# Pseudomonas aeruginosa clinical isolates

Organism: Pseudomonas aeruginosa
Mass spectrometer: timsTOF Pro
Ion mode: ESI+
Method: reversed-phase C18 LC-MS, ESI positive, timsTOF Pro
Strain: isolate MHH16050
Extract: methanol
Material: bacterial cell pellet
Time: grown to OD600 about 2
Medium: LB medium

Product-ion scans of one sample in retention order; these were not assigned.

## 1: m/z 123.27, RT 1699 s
(78.63;0.073) | (79.63;0.085) | (80.62;0.432) | (82.49;0.054) | (91.43;0.050) | (100.35;0.061) | (103.43;0.066) | (105.43;0.276) | (123.27;1.000) | (123.31;0.050)

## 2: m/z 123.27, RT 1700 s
(56.72;0.141) | (77.64;0.141) | (79.64;0.149) | (80.62;0.198) | (81.61;0.092) | (81.62;0.113) | (99.37;0.113) | (105.43;0.158) | (110.26;0.212) | (123.27;1.000)

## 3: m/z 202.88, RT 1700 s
(72.58;0.077) | (82.59;0.144) | (89.53;0.066) | (116.23;0.113) | (130.23;0.147) | (141.15;0.069) | (155.07;0.089) | (184.93;1.000) | (185.94;0.190) | (202.88;0.564)

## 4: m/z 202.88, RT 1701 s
(54.83;0.116) | (77.64;0.118) | (102.43;0.054) | (103.43;0.087) | (104.42;0.054) | (130.21;0.064) | (157.05;0.062) | (184.93;1.000) | (185.93;0.125) | (202.89;0.364)

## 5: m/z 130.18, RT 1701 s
(46.89;0.138) | (61.73;0.102) | (72.58;0.107) | (74.65;0.117) | (76.61;0.120) | (79.58;0.309) | (84.62;0.089) | (89.48;1.000) | (89.49;0.339) | (117.25;0.204)

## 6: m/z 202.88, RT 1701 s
(65.75;0.080) | (77.64;0.197) | (91.53;0.096) | (130.21;0.084) | (144.12;0.078) | (145.14;0.078) | (158.05;0.132) | (184.93;1.000) | (185.93;0.128) | (202.88;0.388)

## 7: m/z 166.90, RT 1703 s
(56.83;0.182) | (85.49;1.000) | (96.48;0.149) | (120.32;0.269) | (125.25;0.178) | (125.29;0.160) | (126.18;0.167) | (137.08;0.127) | (139.07;0.102) | (143.05;0.105)

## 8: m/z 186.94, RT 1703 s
(56.72;0.106) | (73.57;0.126) | (98.39;0.111) | (101.33;0.068) | (102.33;0.057) | (118.19;0.081) | (129.11;0.066) | (129.13;0.115) | (145.99;0.114) | (186.94;1.000)

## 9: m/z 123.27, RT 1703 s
(78.63;0.078) | (80.62;0.230) | (81.56;0.110) | (81.62;0.076) | (96.48;0.076) | (96.49;0.088) | (100.35;0.142) | (105.43;0.180) | (123.17;0.082) | (123.27;1.000)

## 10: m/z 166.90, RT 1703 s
(79.58;0.095) | (84.48;0.099) | (85.49;1.000) | (91.53;0.109) | (113.26;0.132) | (120.32;0.109) | (121.19;0.293) | (124.30;0.086) | (125.31;0.122) | (167.05;0.112)

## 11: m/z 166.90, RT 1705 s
(78.64;0.080) | (85.49;1.000) | (103.43;0.084) | (105.39;0.108) | (121.19;0.108) | (122.19;0.122) | (126.18;0.094) | (133.09;0.052) | (148.98;0.115) | (167.06;0.119)

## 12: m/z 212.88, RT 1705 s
(85.49;0.060) | (131.20;0.052) | (136.21;0.055) | (142.15;0.081) | (144.16;0.156) | (155.07;0.110) | (169.01;0.409) | (170.01;0.254) | (197.90;0.302) | (212.88;1.000)

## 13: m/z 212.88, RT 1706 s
(70.73;0.042) | (81.62;0.031) | (85.49;0.065) | (131.15;0.034) | (144.16;0.039) | (147.99;0.032) | (169.01;0.210) | (170.01;0.084) | (197.90;0.177) | (212.88;1.000)

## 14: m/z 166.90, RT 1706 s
(61.73;0.046) | (72.60;0.052) | (85.49;1.000) | (88.45;0.088) | (104.35;0.070) | (121.19;0.051) | (123.23;0.117) | (125.17;0.059) | (126.18;0.080) | (139.07;0.146)

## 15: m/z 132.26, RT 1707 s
(63.71;0.054) | (69.74;0.120) | (70.74;0.057) | (81.56;0.045) | (86.62;1.000) | (88.52;0.158) | (91.47;0.042) | (104.38;0.042)

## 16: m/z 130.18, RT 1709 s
(56.72;0.203) | (56.83;0.186) | (57.83;0.191) | (61.73;1.000) | (70.73;0.180) | (73.57;0.303) | (79.58;0.377) | (81.56;0.195) | (89.49;0.928) | (91.47;0.575)

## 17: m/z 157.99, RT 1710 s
(56.72;0.092) | (61.73;0.212) | (63.73;0.125) | (73.57;0.079) | (73.62;0.676) | (79.61;0.074) | (89.49;0.134) | (90.43;0.057) | (107.34;0.212) | (117.24;1.000)

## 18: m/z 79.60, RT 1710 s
(47.85;0.068) | (61.75;0.105) | (62.75;0.063) | (63.71;0.068) | (64.71;1.000) | (79.60;0.502)

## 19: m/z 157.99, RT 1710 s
(56.72;0.132) | (61.73;0.198) | (63.73;0.120) | (73.62;0.600) | (79.60;0.081) | (89.48;0.070) | (89.49;0.208) | (107.34;0.396) | (117.24;1.000) | (139.06;0.087)

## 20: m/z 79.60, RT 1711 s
(61.75;0.108) | (62.75;0.079) | (64.71;1.000) | (79.60;0.421)

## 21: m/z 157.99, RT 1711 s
(61.73;0.196) | (63.73;0.107) | (73.57;0.112) | (73.62;0.823) | (79.60;0.099) | (101.34;0.060) | (107.34;0.277) | (117.24;1.000) | (135.12;0.053) | (139.06;0.070)

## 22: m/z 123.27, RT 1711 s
(51.84;0.048) | (56.72;0.074) | (80.62;0.589) | (81.62;0.049) | (82.54;0.054) | (100.35;0.053) | (105.43;0.133) | (106.38;0.078) | (123.18;0.042) | (123.27;1.000)

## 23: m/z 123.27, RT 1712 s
(56.72;0.127) | (78.62;0.145) | (79.64;0.107) | (80.62;0.499) | (95.49;0.130) | (96.48;0.122) | (100.35;0.125) | (105.43;0.228) | (123.27;1.000) | (123.31;0.127)

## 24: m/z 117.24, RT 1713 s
(56.72;0.167) | (58.77;0.110) | (61.73;0.105) | (72.73;1.000) | (73.62;0.507) | (85.52;0.091) | (87.03;0.098) | (107.29;0.089) | (107.31;0.115) | (117.32;0.091)

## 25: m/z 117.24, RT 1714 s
(55.85;0.237) | (56.72;0.161) | (72.57;0.206) | (72.73;1.000) | (73.62;0.127) | (89.48;0.165) | (98.37;0.165) | (101.38;0.158) | (107.34;0.127) | (113.25;0.131)

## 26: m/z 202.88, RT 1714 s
(78.54;0.067) | (105.40;0.104) | (119.19;0.070) | (129.23;0.083) | (130.21;0.101) | (130.23;0.074) | (156.07;0.070) | (184.93;1.000) | (185.93;0.101) | (202.89;0.199)

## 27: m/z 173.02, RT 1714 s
(77.64;0.159) | (88.52;0.225) | (90.43;0.091) | (91.53;0.085) | (118.32;0.109) | (119.23;0.089) | (130.21;0.095) | (131.22;0.116) | (160.88;0.085) | (173.02;1.000)

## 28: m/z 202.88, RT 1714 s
(69.74;0.068) | (85.49;0.078) | (105.40;0.091) | (130.23;0.156) | (132.20;0.067) | (158.05;0.070) | (162.96;0.072) | (184.93;1.000) | (185.93;0.105) | (202.89;0.194)

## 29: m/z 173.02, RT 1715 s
(65.74;0.079) | (77.64;0.101) | (88.52;0.073) | (89.49;0.063) | (104.42;0.107) | (106.42;0.064) | (117.32;0.060) | (132.16;0.071) | (144.14;0.075) | (173.02;1.000)

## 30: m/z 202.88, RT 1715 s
(77.64;0.085) | (82.59;0.102) | (104.42;0.087) | (116.32;0.096) | (130.21;0.162) | (130.23;0.104) | (155.07;0.102) | (184.93;1.000) | (185.93;0.093) | (202.88;0.469)

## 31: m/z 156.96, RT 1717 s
(61.73;0.389) | (63.73;0.123) | (73.62;0.971) | (79.58;0.104) | (79.60;0.086) | (89.48;0.099) | (107.34;0.203) | (117.24;1.000) | (130.23;0.103) | (156.96;0.079)

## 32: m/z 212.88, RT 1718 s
(72.73;0.102) | (85.49;0.102) | (121.17;0.104) | (143.14;0.150) | (168.01;0.090) | (169.01;0.424) | (169.21;0.087) | (170.01;0.421) | (197.90;0.329) | (212.88;1.000)

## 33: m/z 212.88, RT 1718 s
(55.85;0.076) | (85.49;0.080) | (121.19;0.076) | (140.24;0.095) | (144.15;0.077) | (169.01;0.537) | (170.01;0.338) | (177.80;0.074) | (197.90;0.448) | (212.88;1.000)

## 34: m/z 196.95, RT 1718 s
(55.85;0.164) | (70.73;0.417) | (79.57;0.229) | (98.48;0.194) | (127.15;0.150) | (139.06;0.627) | (139.07;0.320) | (156.96;1.000) | (174.88;0.246) | (196.95;0.487)

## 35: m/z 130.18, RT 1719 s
(61.73;0.419) | (79.58;0.273) | (81.57;0.198) | (84.62;0.180) | (86.54;0.236) | (89.48;1.000) | (89.49;0.483) | (107.34;0.183) | (117.25;0.487) | (130.26;0.210)

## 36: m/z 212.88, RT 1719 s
(85.49;0.107) | (86.62;0.123) | (125.28;0.105) | (129.23;0.096) | (144.15;0.112) | (169.01;0.268) | (170.01;0.256) | (171.01;0.191) | (197.90;0.508) | (212.88;1.000)

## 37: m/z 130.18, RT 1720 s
(57.74;0.159) | (61.73;0.488) | (79.58;0.226) | (84.62;0.226) | (86.54;0.415) | (89.48;1.000) | (89.49;0.421) | (107.34;0.332) | (117.25;0.735) | (130.23;0.171)

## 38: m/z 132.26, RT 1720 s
(69.74;0.048) | (81.56;0.055) | (86.62;1.000) | (88.52;0.143) | (89.45;0.040) | (91.47;0.107) | (109.32;0.068) | (119.23;0.073)

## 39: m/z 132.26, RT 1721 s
(59.82;0.062) | (63.71;0.103) | (69.74;0.156) | (71.70;0.064) | (86.62;1.000) | (87.61;0.190) | (88.52;0.086) | (91.47;0.136) | (104.38;0.060) | (119.23;0.081)

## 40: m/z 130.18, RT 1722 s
(55.81;0.096) | (56.72;0.079) | (61.73;1.000) | (63.71;0.190) | (77.64;0.086) | (79.58;0.285) | (89.49;0.469) | (91.38;0.086) | (91.47;0.365) | (117.20;0.085)

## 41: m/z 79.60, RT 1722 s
(47.85;0.101) | (61.75;0.149) | (62.75;0.093) | (63.71;0.050) | (64.71;1.000) | (79.60;0.607)

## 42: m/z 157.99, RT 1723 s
(56.72;0.107) | (63.73;0.182) | (73.57;0.088) | (73.62;0.636) | (79.58;0.075) | (79.60;0.080) | (89.49;0.136) | (107.34;0.223) | (117.24;1.000) | (118.24;0.075)

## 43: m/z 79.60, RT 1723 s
(47.85;0.060) | (61.75;0.187) | (62.75;0.063) | (64.71;1.000) | (79.60;0.519)

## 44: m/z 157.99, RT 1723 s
(61.73;0.142) | (63.73;0.064) | (73.62;0.657) | (79.58;0.063) | (89.48;0.049) | (89.49;0.110) | (101.39;0.058) | (107.34;0.162) | (117.24;1.000)

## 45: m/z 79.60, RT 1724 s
(47.85;0.061) | (61.75;0.172) | (62.75;0.129) | (63.71;0.041) | (64.71;1.000) | (79.60;0.579)

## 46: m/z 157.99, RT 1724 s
(56.72;0.114) | (61.73;0.211) | (63.73;0.228) | (73.62;0.887) | (89.48;0.123) | (101.39;0.122) | (107.34;0.366) | (117.24;1.000) | (130.23;0.098) | (158.05;0.081)

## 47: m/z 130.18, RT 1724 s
(56.72;0.158) | (59.73;0.133) | (61.73;1.000) | (63.71;0.329) | (70.73;0.198) | (77.64;0.231) | (79.58;0.135) | (81.56;0.129) | (89.49;1.000) | (91.47;0.240)

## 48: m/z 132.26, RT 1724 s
(56.83;0.160) | (61.73;0.138) | (69.74;0.182) | (81.56;0.117) | (86.62;1.000) | (87.61;0.126) | (90.43;0.163) | (91.46;0.280) | (91.47;0.169) | (118.31;0.154)

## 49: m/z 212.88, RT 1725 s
(61.73;0.119) | (70.73;0.415) | (95.50;0.127) | (103.33;0.122) | (127.24;0.137) | (169.01;0.200) | (170.01;1.000) | (171.01;0.167) | (197.90;0.149) | (212.88;0.182)

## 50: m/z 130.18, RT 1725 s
(56.83;0.135) | (61.73;0.223) | (74.65;0.108) | (79.58;0.294) | (83.56;0.113) | (86.54;0.272) | (89.45;0.167) | (89.48;1.000) | (89.49;0.328) | (117.25;0.515)

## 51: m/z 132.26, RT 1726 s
(53.85;0.111) | (63.71;0.118) | (69.74;0.267) | (73.70;0.113) | (81.56;0.063) | (86.62;1.000) | (88.52;0.158) | (91.47;0.253) | (109.31;0.095) | (119.24;0.140)

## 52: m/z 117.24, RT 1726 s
(55.84;0.274) | (56.72;0.093) | (61.73;0.112) | (68.61;0.093) | (70.73;0.086) | (72.73;1.000) | (73.62;0.300) | (84.07;0.079) | (89.48;0.212) | (108.32;0.084)

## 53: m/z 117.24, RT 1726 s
(55.84;0.205) | (66.69;0.116) | (68.14;0.109) | (72.73;1.000) | (73.62;0.154) | (74.69;0.102) | (76.61;0.109) | (89.49;0.096) | (112.27;0.109) | (117.20;0.212)

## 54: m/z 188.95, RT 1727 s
(90.53;0.072) | (91.53;0.172) | (116.32;0.129) | (118.32;0.388) | (143.15;0.175) | (154.08;0.100) | (169.01;0.286) | (171.02;0.649) | (172.01;0.132) | (188.95;1.000)

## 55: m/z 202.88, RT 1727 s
(77.64;0.082) | (103.43;0.097) | (104.42;0.076) | (129.22;0.063) | (130.23;0.119) | (133.14;0.095) | (140.15;0.102) | (158.05;0.086) | (184.93;1.000) | (202.88;0.298)

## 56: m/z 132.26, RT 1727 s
(63.71;0.146) | (69.74;0.221) | (86.62;1.000) | (90.48;0.095) | (91.47;0.125) | (91.53;0.065) | (92.45;0.052) | (119.23;0.052) | (119.24;0.084) | (132.06;0.056)

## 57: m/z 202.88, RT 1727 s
(61.73;0.053) | (82.57;0.110) | (82.59;0.050) | (117.32;0.057) | (120.29;0.069) | (130.23;0.100) | (157.07;0.055) | (184.93;1.000) | (185.93;0.074) | (202.88;0.411)

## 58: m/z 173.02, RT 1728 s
(79.64;0.091) | (91.53;0.060) | (103.43;0.059) | (105.41;0.120) | (109.39;0.071) | (116.32;0.054) | (117.32;0.081) | (131.22;0.061) | (143.14;0.059) | (173.02;1.000)

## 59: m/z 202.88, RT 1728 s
(82.59;0.240) | (105.40;0.083) | (117.24;0.078) | (130.23;0.155) | (140.15;0.116) | (157.07;0.087) | (162.90;0.085) | (184.93;1.000) | (185.93;0.096) | (202.88;0.348)

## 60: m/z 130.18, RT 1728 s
(61.73;0.192) | (73.69;0.065) | (79.58;0.335) | (84.59;0.075) | (84.62;0.187) | (86.54;0.114) | (88.61;0.081) | (89.48;1.000) | (89.49;0.197) | (130.18;0.060)

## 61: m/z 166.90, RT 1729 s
(61.73;0.109) | (70.73;0.154) | (72.60;0.219) | (73.61;0.088) | (77.58;0.090) | (77.64;0.086) | (79.57;0.123) | (85.49;1.000) | (89.95;0.088) | (121.19;0.173)

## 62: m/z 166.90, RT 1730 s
(57.74;0.233) | (61.73;0.195) | (77.58;0.168) | (79.57;0.508) | (79.58;0.248) | (85.49;1.000) | (86.49;0.263) | (89.45;0.240) | (89.49;0.542) | (121.19;0.263)

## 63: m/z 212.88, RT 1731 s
(85.49;0.201) | (89.54;0.085) | (91.43;0.094) | (126.18;0.117) | (155.07;0.119) | (166.90;0.091) | (169.01;0.346) | (170.01;0.261) | (197.90;0.130) | (212.88;1.000)

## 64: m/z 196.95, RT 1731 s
(70.73;0.384) | (72.73;0.153) | (79.57;0.153) | (81.60;0.203) | (100.48;0.228) | (121.18;0.166) | (121.19;0.259) | (139.06;0.562) | (139.07;0.197) | (156.96;1.000)

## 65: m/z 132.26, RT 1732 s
(55.81;0.112) | (55.85;0.056) | (69.74;0.354) | (75.66;0.045) | (81.56;0.109) | (86.62;1.000) | (88.52;0.072) | (91.47;0.295) | (119.23;0.260) | (119.24;0.056)

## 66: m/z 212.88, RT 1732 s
(85.49;0.335) | (121.19;0.169) | (126.18;0.160) | (155.07;0.176) | (169.01;0.843) | (170.01;0.383) | (194.77;0.118) | (194.95;0.144) | (197.90;0.284) | (212.88;1.000)

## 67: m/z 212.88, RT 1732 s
(61.75;0.070) | (85.49;0.061) | (126.18;0.079) | (129.23;0.060) | (144.16;0.098) | (155.07;0.085) | (169.01;0.226) | (170.01;0.257) | (197.89;0.134) | (212.88;1.000)

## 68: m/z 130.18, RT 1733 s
(61.73;0.325) | (73.61;0.181) | (74.65;0.120) | (79.58;0.378) | (85.49;0.114) | (86.54;0.221) | (89.48;1.000) | (89.49;0.179) | (89.96;0.118) | (117.25;0.374)

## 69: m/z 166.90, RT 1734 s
(79.60;0.142) | (81.55;0.110) | (85.40;0.054) | (85.49;1.000) | (121.19;0.331) | (139.07;0.085) | (150.13;0.085) | (166.94;0.073)

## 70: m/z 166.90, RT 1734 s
(61.73;0.152) | (61.75;0.098) | (66.63;0.093) | (72.60;0.069) | (85.49;1.000) | (105.32;0.145) | (105.41;0.064) | (120.32;0.270) | (128.18;0.076) | (135.11;0.086)

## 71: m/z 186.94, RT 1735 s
(56.72;0.117) | (57.72;0.037) | (77.64;0.037) | (91.53;0.042) | (92.52;0.034) | (98.39;0.087) | (118.19;0.099) | (119.20;0.050) | (129.11;0.037) | (186.94;1.000)

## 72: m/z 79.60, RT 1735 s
(47.85;0.047) | (49.81;0.046) | (61.75;0.119) | (63.71;0.058) | (64.71;1.000) | (79.60;0.551)

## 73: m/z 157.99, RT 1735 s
(61.73;0.224) | (63.73;0.111) | (73.62;0.931) | (79.61;0.057) | (89.48;0.085) | (89.49;0.163) | (107.34;0.458) | (117.24;1.000) | (118.19;0.058) | (139.06;0.096)

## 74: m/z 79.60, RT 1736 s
(61.75;0.115) | (62.75;0.073) | (63.71;0.055) | (64.71;1.000) | (79.60;0.625)

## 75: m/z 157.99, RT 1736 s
(61.73;0.146) | (63.73;0.149) | (73.62;0.780) | (79.60;0.072) | (89.48;0.114) | (89.49;0.108) | (101.34;0.070) | (107.34;0.144) | (117.24;1.000) | (158.05;0.050)

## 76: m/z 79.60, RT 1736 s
(47.85;0.045) | (61.75;0.118) | (62.75;0.066) | (63.71;0.047) | (64.71;1.000) | (79.60;0.518)

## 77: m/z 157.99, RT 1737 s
(56.72;0.170) | (57.72;0.060) | (61.73;0.301) | (63.73;0.119) | (73.62;1.000) | (79.58;0.148) | (89.48;0.115) | (89.49;0.406) | (121.19;0.064) | (130.23;0.061)

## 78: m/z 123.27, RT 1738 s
(51.85;0.148) | (52.85;0.082) | (53.84;0.119) | (78.63;0.205) | (79.64;0.230) | (80.62;0.318) | (96.48;0.054) | (105.43;0.270) | (106.38;0.256) | (123.27;1.000)

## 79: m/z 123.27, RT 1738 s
(51.85;0.119) | (78.63;0.198) | (79.64;0.227) | (80.62;0.499) | (81.55;0.108) | (81.62;0.130) | (96.48;0.130) | (105.35;0.110) | (110.26;0.159) | (123.27;1.000)

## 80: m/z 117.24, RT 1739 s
(55.84;0.241) | (60.75;0.089) | (61.73;0.081) | (63.73;0.079) | (72.73;1.000) | (73.62;0.177) | (75.65;0.081) | (87.49;0.067) | (89.48;0.073) | (117.20;0.110)

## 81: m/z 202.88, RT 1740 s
(66.73;0.083) | (77.64;0.281) | (102.42;0.082) | (130.23;0.070) | (166.90;0.070) | (167.00;0.058) | (183.93;0.074) | (184.93;1.000) | (185.93;0.183) | (202.89;0.139)

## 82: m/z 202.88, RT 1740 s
(65.75;0.099) | (77.64;0.158) | (102.48;0.069) | (103.43;0.071) | (117.32;0.087) | (130.21;0.125) | (156.07;0.077) | (184.93;1.000) | (185.93;0.125) | (202.88;0.302)

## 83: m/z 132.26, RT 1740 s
(69.74;0.365) | (79.58;0.093) | (86.62;1.000) | (87.53;0.135) | (87.61;0.231) | (88.52;0.135) | (91.47;0.154) | (109.32;0.183) | (119.23;0.231) | (132.26;0.151)

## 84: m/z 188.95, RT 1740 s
(89.54;0.047) | (91.53;0.085) | (117.32;0.040) | (118.32;0.125) | (128.23;0.052) | (143.15;0.050) | (144.15;0.039) | (169.01;0.096) | (171.02;0.217) | (188.95;1.000)

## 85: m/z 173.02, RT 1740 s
(77.64;0.052) | (86.54;0.066) | (91.53;0.066) | (105.35;0.061) | (106.42;0.089) | (117.32;0.056) | (118.32;0.113) | (132.15;0.079) | (144.14;0.057) | (173.02;1.000)

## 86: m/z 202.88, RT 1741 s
(54.83;0.067) | (77.64;0.143) | (85.49;0.064) | (117.24;0.056) | (117.31;0.057) | (130.23;0.060) | (143.07;0.060) | (162.94;0.057) | (184.93;1.000) | (202.89;0.471)

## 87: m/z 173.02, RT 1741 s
(61.73;0.050) | (85.49;0.084) | (88.52;0.084) | (104.42;0.055) | (117.32;0.057) | (131.22;0.108) | (132.16;0.214) | (143.14;0.112) | (144.14;0.076) | (173.02;1.000)

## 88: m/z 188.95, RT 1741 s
(65.75;0.044) | (91.53;0.136) | (116.32;0.038) | (117.33;0.042) | (118.32;0.059) | (128.23;0.040) | (169.01;0.049) | (171.02;0.490) | (172.01;0.069) | (188.95;1.000)

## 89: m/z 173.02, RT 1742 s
(51.85;0.076) | (72.69;0.080) | (77.64;0.117) | (79.64;0.108) | (80.63;0.074) | (129.24;0.121) | (132.16;0.156) | (144.14;0.101) | (144.15;0.101) | (173.02;1.000)

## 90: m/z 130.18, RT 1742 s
(61.73;0.225) | (73.61;0.239) | (74.65;0.291) | (79.58;0.295) | (86.54;0.208) | (89.48;1.000) | (89.49;0.147) | (90.49;0.155) | (107.33;0.203) | (117.25;0.466)

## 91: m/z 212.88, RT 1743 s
(107.37;0.127) | (118.32;0.112) | (128.23;0.159) | (144.07;0.125) | (144.15;0.156) | (169.01;0.660) | (170.01;0.389) | (191.93;0.115) | (197.90;0.279) | (212.88;1.000)

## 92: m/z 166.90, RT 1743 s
(57.74;0.184) | (69.70;0.169) | (72.57;0.147) | (81.51;0.143) | (85.49;1.000) | (89.45;0.213) | (91.46;0.162) | (109.37;0.143) | (112.26;0.165) | (135.08;0.162)

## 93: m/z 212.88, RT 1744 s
(93.52;0.073) | (118.32;0.065) | (144.16;0.111) | (160.88;0.073) | (167.07;0.065) | (168.01;0.075) | (169.01;0.332) | (170.01;0.146) | (197.90;0.175) | (212.88;1.000)

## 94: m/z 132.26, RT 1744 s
(57.83;0.081) | (63.71;0.070) | (86.62;1.000) | (87.61;0.126) | (88.52;0.093) | (91.38;0.104) | (91.45;0.089) | (91.47;0.075) | (119.23;0.151) | (119.24;0.163)

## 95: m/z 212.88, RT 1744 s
(85.49;0.130) | (119.19;0.088) | (142.15;0.128) | (144.15;0.110) | (151.00;0.080) | (169.01;0.413) | (170.01;0.320) | (194.79;0.096) | (197.90;0.427) | (212.88;1.000)

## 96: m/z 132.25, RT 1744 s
(47.84;0.112) | (55.85;0.099) | (69.70;0.076) | (69.74;0.085) | (86.62;1.000) | (88.52;0.081) | (91.45;0.134) | (105.35;0.074) | (119.21;0.095) | (119.23;0.099)

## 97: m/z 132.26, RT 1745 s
(45.90;0.120) | (50.82;0.077) | (63.71;0.201) | (86.62;1.000) | (88.52;0.191) | (89.41;0.059) | (91.45;0.176) | (91.47;0.238) | (104.38;0.090) | (119.24;0.065)

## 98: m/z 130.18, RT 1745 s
(59.73;0.104) | (61.73;0.399) | (71.70;0.090) | (72.57;0.127) | (74.65;0.078) | (79.58;0.343) | (86.54;0.177) | (89.48;1.000) | (101.46;0.072) | (117.25;0.253)

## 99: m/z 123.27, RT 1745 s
(56.72;0.169) | (60.95;0.053) | (79.64;0.068) | (80.62;0.466) | (96.48;0.109) | (105.40;0.150) | (105.43;0.124) | (107.25;0.060) | (110.26;0.094) | (123.27;1.000)

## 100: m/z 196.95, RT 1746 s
(72.72;0.220) | (79.57;0.321) | (98.48;0.212) | (139.06;0.266) | (139.07;0.198) | (141.23;0.190) | (148.99;0.239) | (156.96;1.000) | (157.99;0.141) | (174.88;0.293)

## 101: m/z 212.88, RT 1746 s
(61.75;0.142) | (98.38;0.134) | (143.15;0.134) | (155.04;0.094) | (155.07;0.100) | (166.90;0.163) | (168.08;0.138) | (169.01;0.906) | (170.01;0.439) | (212.88;1.000)

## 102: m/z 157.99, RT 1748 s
(61.73;0.207) | (61.75;0.040) | (63.73;0.254) | (73.62;0.875) | (79.58;0.071) | (79.61;0.052) | (89.48;0.096) | (89.49;0.102) | (107.34;0.412) | (117.24;1.000)

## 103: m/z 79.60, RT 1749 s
(47.85;0.045) | (61.75;0.147) | (62.75;0.050) | (63.71;0.068) | (64.71;1.000) | (79.60;0.547)

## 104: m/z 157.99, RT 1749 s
(61.73;0.117) | (63.73;0.106) | (73.62;0.823) | (79.58;0.148) | (79.60;0.151) | (89.49;0.087) | (101.39;0.069) | (107.34;0.216) | (117.24;1.000) | (130.23;0.055)

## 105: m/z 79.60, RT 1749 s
(61.75;0.126) | (62.75;0.084) | (63.71;0.063) | (64.71;1.000) | (79.60;0.519)

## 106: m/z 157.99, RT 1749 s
(61.73;0.258) | (63.73;0.199) | (64.71;0.046) | (73.57;0.076) | (73.62;0.919) | (77.61;0.044) | (79.60;0.077) | (89.49;0.196) | (107.34;0.375) | (117.24;1.000)

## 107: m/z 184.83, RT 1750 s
(56.72;0.660) | (57.72;1.000) | (61.75;0.286) | (77.64;0.393) | (108.29;0.260) | (115.34;0.363) | (120.29;0.550) | (129.22;0.240) | (144.12;0.385) | (184.93;0.275)

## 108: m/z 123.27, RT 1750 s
(51.85;0.065) | (53.84;0.060) | (78.63;0.081) | (79.64;0.061) | (80.62;0.468) | (81.57;0.058) | (105.43;0.178) | (106.38;0.097) | (110.26;0.074) | (123.27;1.000)

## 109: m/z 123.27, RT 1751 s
(51.85;0.151) | (55.84;0.124) | (78.63;0.156) | (79.63;0.110) | (79.64;0.112) | (80.62;0.625) | (81.55;0.167) | (105.43;0.256) | (106.38;0.174) | (123.27;1.000)

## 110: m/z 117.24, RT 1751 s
(57.74;0.188) | (63.73;0.133) | (72.73;1.000) | (73.62;0.163) | (76.65;0.099) | (79.58;0.104) | (88.59;0.097) | (89.95;0.111) | (90.43;0.072) | (96.42;0.084)

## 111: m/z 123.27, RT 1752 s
(51.85;0.219) | (65.74;0.187) | (77.64;0.098) | (80.62;1.000) | (89.49;0.133) | (100.35;0.213) | (105.43;0.333) | (107.40;0.133) | (123.27;0.997) | (123.31;0.117)

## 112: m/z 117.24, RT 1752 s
(61.73;0.224) | (63.72;0.183) | (68.73;0.158) | (70.72;0.158) | (72.72;1.000) | (73.62;0.211) | (74.65;0.129) | (98.38;0.208) | (101.45;0.233) | (105.85;0.129)

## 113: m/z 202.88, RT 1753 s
(77.64;0.125) | (85.49;0.159) | (92.52;0.088) | (145.11;0.079) | (172.84;0.079) | (183.93;0.111) | (184.93;1.000) | (185.93;0.078) | (185.94;0.130) | (202.88;0.413)

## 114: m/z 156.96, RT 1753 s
(61.73;0.073) | (63.73;0.068) | (73.62;1.000) | (79.58;0.100) | (79.61;0.222) | (89.49;0.238) | (101.39;0.065) | (107.34;0.324) | (117.24;0.869) | (125.21;0.084)

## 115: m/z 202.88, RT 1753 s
(77.64;0.074) | (82.59;0.119) | (115.33;0.057) | (119.31;0.071) | (128.23;0.061) | (130.23;0.186) | (144.01;0.065) | (166.90;0.072) | (184.93;1.000) | (202.89;0.246)

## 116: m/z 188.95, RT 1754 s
(77.64;0.068) | (89.54;0.063) | (91.53;0.115) | (118.32;0.128) | (143.15;0.106) | (154.08;0.080) | (169.01;0.108) | (171.02;0.385) | (172.01;0.073) | (188.95;1.000)

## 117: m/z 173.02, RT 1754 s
(47.84;0.074) | (77.64;0.061) | (88.52;0.109) | (104.42;0.174) | (105.35;0.074) | (105.41;0.069) | (119.23;0.104) | (144.14;0.281) | (171.01;0.083) | (173.02;1.000)

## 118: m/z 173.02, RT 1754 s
(65.74;0.058) | (77.64;0.096) | (85.49;0.080) | (88.52;0.090) | (91.47;0.103) | (91.53;0.063) | (103.43;0.083) | (132.16;0.121) | (144.14;0.100) | (173.02;1.000)
